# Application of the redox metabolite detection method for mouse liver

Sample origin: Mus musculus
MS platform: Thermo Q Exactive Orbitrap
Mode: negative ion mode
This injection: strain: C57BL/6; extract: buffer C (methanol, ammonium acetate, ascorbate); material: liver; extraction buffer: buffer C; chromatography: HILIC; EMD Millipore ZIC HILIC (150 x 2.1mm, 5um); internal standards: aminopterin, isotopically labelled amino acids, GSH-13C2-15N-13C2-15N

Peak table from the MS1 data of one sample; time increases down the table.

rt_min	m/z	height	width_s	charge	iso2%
0.18	143.916	4.5e4	47	-	-
0.18	394.965	3.2e4	3	-	-
0.18	194.989	2.1e4	9	-	-
0.26	93.019	3.2e4	14	-	-
0.26	154.015	3.0e4	26	-	-
0.26	160.893	2.0e4	23	-	-
0.28	217.854	4.2e4	5	-	-
0.28	232.925	2.4e4	6	-	-
0.28	350.861	2.1e4	7	-	-
0.31	233.191	2.2e4	5	-	-
0.38	94.030	2.3e4	12	-	-
0.38	126.020	2.3e4	27	-	-
0.43	221.182	3.1e4	8	-	-
0.43	197.155	2.3e4	59	-	-
0.46	167.072	2.6e4	15	-	-
0.56	93.019	3.5e4	30	-	-
0.58	699.482	2.5e4	9	-	-
0.60	395.390	2.2e4	8	-	-
0.61	141.019	2.9e4	21	-	-
0.61	167.038	2.1e4	17	-	-
0.63	96.977	8.9e4	48	-	-
0.66	394.965	4.7e4	5	-	-
0.66	86.000	4.1e4	57	-	-
0.66	142.051	3.1e4	5	-	-
0.71	211.134	2.3e4	33	-	-
0.76	162.093	2.0e4	36	-	-
0.78	129.092	1.8e5	17	-	-
0.78	257.925	2.0e4	10	-	-
0.81	145.087	2.6e4	62	-	-
0.81	130.087	2.2e4	24	-	-
0.83	227.129	2.5e4	5	-	-
0.86	156.943	2.9e4	60	-	-
0.86	221.182	2.5e4	9	-	-
0.86	159.103	2.3e4	47	-	-
0.88	360.888	3.5e4	59	-	-
0.88	144.975	2.7e4	35	-	-
0.91	225.150	2.1e4	11	-	-
0.91	400.869	2.1e4	3	-	-
0.98	273.883	2.4e4	6	-	-
0.98	201.077	2.2e4	12	-	-
1.01	207.012	3.9e4	68	-	-
1.03	376.862	2.4e4	21	-	-
1.03	94.030	2.1e4	6	-	-
1.06	93.019	3.8e4	14	-	-
1.06	232.925	2.8e4	5	-	-
1.06	115.004	2.6e4	48	-	-
1.06	157.051	2.3e4	48	-	-
1.08	220.887	2.6e4	21	-	-
1.14	83.014	2.1e4	44	-	-
1.16	249.171	3.0e4	5	-	-
1.16	297.917	2.0e4	6	-	-
1.19	170.082	2.4e4	11	-	-
1.21	113.097	2.5e4	9	-	-
1.21	108.046	2.3e4	14	-	-
1.21	112.999	2.1e4	60	-	-
1.24	88.988	2.0e4	11	-	-
1.26	199.134	2.7e4	72	-	-
1.29	80.012	2.1e4	41	-	-
1.29	149.061	2.0e4	39	-	-
1.31	149.995	3.5e4	59	-	-
1.31	221.182	2.9e4	12	-	-
1.31	223.134	2.5e4	5	-	-
1.31	260.880	2.1e4	8	-	-
1.34	93.019	4.1e4	27	-	-
1.34	130.993	2.6e4	14	-	-
1.36	166.015	3.0e4	15	-	-
1.36	166.023	2.9e4	23	-	-
1.36	167.038	2.5e4	5	-	-
1.39	211.134	2.7e4	41	-	-
1.41	116.934	2.8e4	14	-	-
1.41	282.911	2.2e4	8	-	-
1.41	97.030	2.1e4	24	-	-
1.44	152.035	2.6e4	21	-	-
1.44	156.952	2.6e4	39	-	-
1.46	260.929	3.1e4	18	-	-
1.46	220.887	3.0e4	11	-	-
1.46	86.025	2.6e4	24	-	-
1.49	201.113	2.5e4	39	-	-
1.49	699.482	2.4e4	5	-	-
1.49	118.927	2.3e4	17	-	-
1.49	326.852	2.2e4	15	-	-
1.51	206.047	2.1e4	38	-	-
1.51	132.930	2.0e4	6	-	-
1.54	163.077	2.1e4	24	-	-
1.56	394.965	2.0e4	14	-	-
1.61	334.896	3.1e4	24	-	-
1.61	182.931	2.2e4	8	-	-
1.61	156.952	2.1e4	11	-	-
1.64	144.976	2.6e4	24	-	-
1.64	141.056	2.4e4	23	-	-
1.64	119.050	2.0e4	12	-	-
1.69	116.934	3.7e4	15	-	-
1.69	103.999	3.1e4	98	-	-
1.69	93.019	2.8e4	11	-	-
1.69	234.158	2.7e4	22	-	-
1.69	252.073	2.7e4	18	-	-
1.69	170.082	2.5e4	20	-	-
1.69	162.093	2.2e4	26	-	-
1.71	743.490	6.1e4	7	-	-
1.71	845.537	3.1e4	6	-	-
1.71	227.129	2.2e4	7	-	-
1.73	462.257	7.0e4	7	2	-
1.74	461.249	1.2e5	7	2	-
1.74	795.522	1.1e5	9	1	-
1.74	841.508	1.0e5	10	1	-
1.74	843.523	6.4e4	7	1	-
1.74	815.491	5.1e4	7	-	-
1.74	855.508	4.3e4	7	1	-
1.74	839.493	3.6e4	7	-	-
1.74	602.447	3.1e4	7	-	-
1.74	616.464	2.6e4	7	-	-
1.74	474.257	2.3e4	6	-	-
1.76	404.761	1.7e5	7	2	-
1.76	416.761	1.3e5	6	2	-
1.76	769.508	1.3e5	9	1	-
1.76	402.746	1.1e5	6	2	-
1.76	793.507	1.0e5	9	1	-
1.76	736.523	9.3e4	9	1	-
1.76	791.493	8.5e4	9	1	-
1.76	832.517	8.4e4	7	-	-
1.76	881.524	6.2e4	9	1	-
1.76	574.452	6.0e4	7	1	-
1.76	618.480	5.6e4	7	1	-
1.76	909.554	5.0e4	7	-	-
1.76	98.398	4.1e4	7	-	-
1.76	167.038	3.7e4	14	-	-
1.76	588.468	3.6e4	7	-	-
1.76	98.396	3.4e4	9	-	-
1.76	489.278	3.3e4	7	1	-
1.76	767.491	3.0e4	7	-	-
1.76	653.517	2.9e4	9	1	-
1.76	93.019	2.8e4	6	-	-
1.76	365.343	2.5e4	10	-	-
1.76	83.061	2.4e4	6	-	-
1.76	297.280	2.1e4	4	-	-
1.78	390.746	9.2e4	7	2	-
1.78	655.532	3.1e4	9	1	-
1.78	590.447	2.3e4	7	-	-
1.79	340.204	1.3e5	16	-	-
1.79	760.497	1.2e5	15	-	-
1.79	945.360	8.7e4	6	1	-
1.79	498.930	7.9e4	8	-	-
1.79	337.206	7.5e4	9	1	-
1.79	327.180	5.3e4	12	-	-
1.79	321.211	4.9e4	10	-	-
1.79	786.511	4.1e4	7	-	-
1.79	604.462	3.9e4	9	-	-
1.79	473.283	3.0e4	7	-	-
1.79	780.487	2.1e4	6	-	-
1.81	397.227	6.1e4	12	1	-
1.81	381.232	4.8e4	10	1	-
1.81	311.296	4.8e4	15	-	-
1.81	421.227	4.4e4	9	-	-
1.81	339.327	3.7e4	9	-	-
1.81	736.495	1.6e5	16	-	-
1.81	353.201	1.4e5	9	-	-
1.81	432.222	1.3e5	8	1	-
1.81	329.249	1.1e5	11	1	-
1.81	890.560	1.1e5	13	1	-
1.81	285.222	6.1e4	10	-	-
1.81	865.548	6.1e4	16	-	-
1.81	791.546	5.9e4	18	-	-
1.81	712.496	5.1e4	10	-	-
1.81	896.601	5.1e4	22	-	-
1.81	313.165	4.6e4	12	-	-
1.81	434.238	4.4e4	7	1	-
1.81	84.726	4.4e4	18	-	-
1.81	837.552	3.4e4	12	-	-
1.81	429.374	3.3e4	10	-	-
1.81	815.534	3.3e4	10	-	-
1.81	337.312	3.2e4	7	-	-
1.81	341.196	3.2e4	16	-	-
1.81	914.559	2.8e4	9	-	-
1.81	697.295	2.6e4	6	-	-
1.81	669.452	2.5e4	16	1	-
1.81	327.190	2.3e4	13	-	-
1.81	109.041	2.2e4	6	-	-
1.81	357.280	2.2e4	7	-	-
1.81	241.057	2.2e4	6	-	-
1.81	275.169	2.2e4	4	-	-
1.81	435.959	2.0e4	4	-	-
1.83	331.264	4.6e4	12	-	-
1.83	441.253	2.3e4	12	-	-
1.84	239.060	1.7e5	25	-	-
1.84	841.549	1.6e5	19	-	-
1.84	309.280	1.3e5	12	1	-
1.84	536.505	1.0e5	10	1	-
1.84	672.471	7.4e4	18	-	-
1.84	804.558	7.1e4	7	-	-
1.84	761.501	6.5e4	12	-	-
1.84	780.560	5.6e4	13	-	-
1.84	721.483	5.3e4	19	-	-
1.84	309.223	5.2e4	11	-	-
1.84	722.488	4.3e4	15	-	-
1.84	347.187	4.2e4	12	-	-
1.84	873.609	4.2e4	37	-	-
1.84	213.015	3.9e4	13	-	-
1.84	726.513	3.9e4	12	-	-
1.84	224.083	3.8e4	6	-	-
1.84	832.575	3.6e4	9	-	-
1.84	96.399	3.4e4	16	-	-
1.84	723.497	3.3e4	12	-	-
1.84	425.258	3.3e4	9	-	-
1.84	321.174	3.3e4	15	-	-
1.84	84.725	3.3e4	16	-	-
1.84	127.040	2.8e4	12	-	-
1.84	310.226	2.4e4	6	-	-
1.84	531.272	2.4e4	9	-	-
1.84	355.265	2.2e4	12	-	-
1.84	279.163	2.2e4	4	-	-
1.84	140.035	2.1e4	6	-	-
1.84	838.530	2.1e4	9	-	-
1.84	483.312	2.1e4	15	-	-
1.84	559.342	2.0e4	9	-	-
1.84	485.278	2.0e4	7	-	-
1.86	305.249	1.1e5	11	-	-
1.86	695.469	7.7e4	15	1	-
1.86	864.545	1.5e5	15	-	-
1.86	698.489	8.7e4	19	-	-
1.86	377.197	8.4e4	12	1	-
1.86	114.936	8.1e4	40	-	-
1.86	307.264	8.1e4	12	1	-
1.86	555.274	7.7e4	9	-	-
1.86	313.078	7.6e4	15	1	-
1.86	96.287	6.5e4	18	-	-
1.86	96.286	5.5e4	19	-	-
1.86	297.244	4.9e4	28	-	-
1.86	96.397	2.9e4	10	-	-
1.86	674.488	2.9e4	22	-	-
1.86	313.175	2.7e4	9	-	-
1.86	402.232	2.7e4	9	-	-
1.86	93.730	2.7e4	13	-	-
1.86	249.171	2.6e4	4	-	-
1.86	483.273	2.3e4	10	-	-
1.86	227.129	2.2e4	6	-	-
1.86	354.204	2.1e4	10	-	-
1.89	714.512	1.8e5	25	1	17
1.89	112.986	1.3e5	236	-	-
1.89	790.542	1.3e5	19	-	-
1.89	90.954	1.2e5	27	-	-
1.89	90.952	9.3e4	25	-	-
1.89	737.499	7.5e4	16	-	-
1.89	742.541	6.9e4	25	-	-
1.89	93.621	6.7e4	19	-	-
1.89	363.182	6.1e4	9	-	-
1.89	509.289	6.0e4	10	1	-
1.89	91.065	5.5e4	25	-	-
1.89	93.619	5.3e4	19	-	-
1.89	507.273	5.1e4	10	1	-
1.89	91.064	4.5e4	24	-	-
1.89	93.732	3.4e4	16	-	-
1.89	781.561	3.4e4	12	-	-
1.89	295.264	2.6e4	9	-	-
1.89	365.197	2.1e4	7	-	-
1.91	415.249	2.7e4	10	-	-
1.91	671.468	1.5e5	22	-	-
1.91	697.484	1.4e5	21	-	-
1.91	756.559	9.0e4	18	1	-
1.91	673.485	6.1e4	37	-	-
1.91	719.468	4.8e4	16	-	-
1.91	306.252	4.0e4	12	-	-
1.91	321.220	3.8e4	9	-	-
1.91	849.608	3.4e4	37	-	-
1.91	251.096	3.0e4	6	-	-
1.91	730.481	3.0e4	7	-	-
1.91	722.517	2.9e4	10	-	-
1.91	299.259	2.7e4	15	-	-
1.91	271.228	2.7e4	15	-	-
1.91	400.217	2.6e4	10	-	-
1.91	154.015	2.6e4	6	-	-
1.91	293.143	2.4e4	4	-	-
1.91	96.985	2.2e4	7	-	-
1.91	379.177	2.2e4	10	-	-
1.91	93.844	2.2e4	9	-	-
1.93	699.500	7.1e4	18	-	-
1.93	251.202	3.6e4	13	-	-
1.94	794.559	1.1e5	46	-	-
1.94	494.295	4.2e4	12	1	-
1.94	93.019	3.7e4	19	-	-
1.94	159.066	3.6e4	6	-	-
1.94	743.546	3.2e4	9	-	-
1.94	646.616	2.5e4	6	-	-
1.94	482.294	2.2e4	7	-	-
1.94	299.044	2.2e4	12	-	-
1.94	143.035	2.2e4	7	-	-
1.94	492.279	2.2e4	4	-	-
1.96	372.185	3.6e4	7	-	-
1.96	822.581	1.4e5	46	1	-
1.96	377.070	1.4e5	9	1	-
1.96	168.989	6.5e4	6	-	-
1.96	393.192	5.6e4	9	-	-
1.96	299.202	5.5e4	10	-	-
1.96	499.308	5.2e4	10	1	-
1.96	271.207	4.9e4	6	-	-
1.96	269.212	3.5e4	18	-	-
1.96	236.096	3.3e4	9	-	-
1.96	315.197	3.2e4	10	-	-
1.96	245.013	2.9e4	6	-	-
1.96	331.192	2.7e4	15	-	-
1.96	283.191	2.7e4	9	-	-
1.96	157.051	2.5e4	9	-	-
1.96	476.248	2.4e4	10	1	-
1.96	461.251	2.1e4	4	-	-
1.98	568.269	1.2e5	11	1	-
1.99	544.268	1.5e5	9	1	-
1.99	621.306	1.1e5	13	1	-
1.99	524.299	1.0e5	14	1	-
1.99	795.563	4.6e4	31	-	-
1.99	251.165	4.0e4	10	-	-
1.99	389.255	3.7e4	9	-	-
1.99	197.155	3.3e4	6	-	-
1.99	91.178	3.1e4	22	-	-
1.99	151.077	3.0e4	63	-	-
1.99	295.264	2.9e4	4	-	-
1.99	616.473	2.8e4	12	-	-
1.99	313.239	2.5e4	9	-	-
1.99	149.061	2.4e4	9	-	-
1.99	515.304	2.3e4	6	-	-
1.99	267.160	2.2e4	7	-	-
2.01	330.135	8.0e4	11	2	-
2.01	331.142	2.9e4	6	-	-
2.01	643.291	2.6e4	13	1	-
2.01	496.274	1.9e5	12	1	-
2.01	763.566	1.4e5	31	1	-
2.01	848.602	1.0e5	43	-	-
2.01	595.290	8.3e4	12	-	-
2.01	371.244	8.2e4	9	1	-
2.01	375.275	6.4e4	10	1	-
2.01	343.250	4.8e4	9	-	-
2.01	269.176	3.5e4	10	-	-
2.01	351.055	3.5e4	8	-	-
2.01	231.139	3.4e4	7	-	-
2.01	183.139	3.3e4	7	-	-
2.01	372.211	3.2e4	9	-	-
2.01	357.265	3.0e4	9	-	-
2.01	225.150	2.7e4	4	-	-
2.01	112.040	2.6e4	13	-	-
2.01	240.059	2.5e4	12	-	-
2.01	506.325	2.4e4	13	-	-
2.01	262.153	2.4e4	6	-	-
2.01	163.077	2.3e4	10	-	-
2.01	295.228	2.2e4	19	-	-
2.01	261.646	2.1e4	4	-	-
2.01	241.056	2.0e4	6	-	-
2.03	597.306	8.2e4	13	1	-
2.03	607.345	3.0e4	15	-	-
2.04	359.244	4.9e4	9	-	-
2.04	455.317	3.6e4	12	-	-
2.04	631.351	3.4e4	13	-	-
2.04	123.056	3.1e4	9	-	-
2.04	240.160	2.8e4	4	-	-
2.04	103.999	2.6e4	10	-	-
2.04	269.139	2.1e4	12	-	-
2.04	585.307	2.1e4	4	-	-
2.04	349.204	2.0e4	4	-	-
2.06	329.191	3.2e4	9	-	-
2.06	596.293	3.0e4	12	-	-
2.06	610.375	2.6e4	16	1	-
2.06	261.007	1.7e5	9	-	-
2.06	371.208	1.4e5	9	-	-
2.06	438.271	8.5e4	18	1	-
2.06	197.118	7.0e4	13	-	-
2.06	612.391	4.1e4	13	1	-
2.06	253.145	4.0e4	16	-	-
2.06	226.181	3.7e4	24	-	-
2.06	608.357	2.6e4	9	-	-
2.06	474.261	2.1e4	10	-	-
2.06	469.296	2.0e4	6	-	-
2.08	237.150	2.6e4	19	-	-
2.09	476.279	1.8e5	13	1	-
2.09	481.236	3.1e4	11	-	-
2.09	502.293	3.1e4	9	-	-
2.09	630.340	3.1e4	10	-	-
2.09	239.165	3.1e4	9	-	-
2.09	111.045	2.9e4	10	-	-
2.09	127.040	2.5e4	12	-	-
2.09	494.259	2.5e4	4	-	-
2.09	227.129	2.5e4	6	-	-
2.09	466.294	2.3e4	10	-	-
2.09	454.318	2.2e4	9	-	-
2.09	133.066	2.2e4	7	-	-
2.09	436.284	2.2e4	10	-	-
2.09	249.171	2.2e4	10	-	-
2.09	587.367	2.1e4	12	-	-
2.11	606.343	9.7e4	14	-	-
2.11	461.267	3.5e4	12	-	-
2.11	169.124	8.3e4	15	-	-
2.11	570.343	6.8e4	16	-	-
2.11	463.284	6.4e4	17	-	-
2.11	459.252	4.9e4	16	-	-
2.11	243.103	4.2e4	7	-	-
2.11	160.062	3.8e4	12	-	-
2.11	451.267	3.2e4	12	-	-
2.11	387.239	3.2e4	12	-	-
2.11	485.291	3.0e4	12	-	-
2.11	155.071	2.9e4	21	-	-
2.11	520.340	2.8e4	9	-	-
2.11	100.040	2.8e4	13	-	-
2.11	492.309	2.5e4	9	-	-
2.11	598.373	2.4e4	16	-	-
